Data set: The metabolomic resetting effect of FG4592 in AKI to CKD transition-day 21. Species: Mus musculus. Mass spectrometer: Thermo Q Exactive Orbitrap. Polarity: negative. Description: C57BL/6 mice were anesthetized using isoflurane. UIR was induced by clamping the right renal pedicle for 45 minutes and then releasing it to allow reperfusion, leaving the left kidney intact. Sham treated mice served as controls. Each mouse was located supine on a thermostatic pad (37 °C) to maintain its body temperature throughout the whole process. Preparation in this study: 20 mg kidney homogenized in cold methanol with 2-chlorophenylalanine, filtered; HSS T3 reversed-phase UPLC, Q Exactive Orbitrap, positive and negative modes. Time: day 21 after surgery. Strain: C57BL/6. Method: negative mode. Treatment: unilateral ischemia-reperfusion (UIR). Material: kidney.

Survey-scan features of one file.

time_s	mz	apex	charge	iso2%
377	261.041	9.4e4	-	-
377	204.079	9.2e4	-	-
377	249.088	8.5e4	-	-
377	142.065	6.9e4	-	-
377	212.092	5.8e4	-	-
377	345.932	5.6e4	-	-
377	404.105	4.5e4	-	-
377	191.019	4.3e4	-	-
377	351.014	4.1e4	-	-
377	124.006	3.7e4	-	-
377	317.063	3.7e4	-	-
377	346.992	3.2e4	-	-
379	87.007	4.5e5	-	-
379	203.071	6.8e4	-	-
379	333.041	6.1e4	-	-
379	188.056	4.8e4	-	-
379	302.034	3.1e4	-	-
380	184.097	2.8e5	-	-
380	323.089	1.4e5	-	-
380	385.141	7.5e4	-	-
380	366.032	6.1e4	-	-
380	228.043	4.3e4	-	-
380	159.040	3.4e4	-	-
380	179.045	3.0e4	-	-
380	349.151	2.8e4	-	-
380	244.066	2.6e4	-	-
380	365.136	3.5e5	1	-
380	291.992	2.3e5	1	-
380	260.054	5.4e4	-	-
380	277.044	3.3e4	-	-
381	264.091	7.4e4	-	-
381	275.104	5.2e4	-	-
381	228.124	1.4e5	1	-
381	409.082	9.1e4	-	-
381	341.948	3.4e4	-	-
381	339.951	3.2e4	-	-
381	845.887	3.1e4	2	-
382	228.033	4.3e4	-	-
382	217.017	5.0e4	-	-
382	308.118	4.1e4	-	-
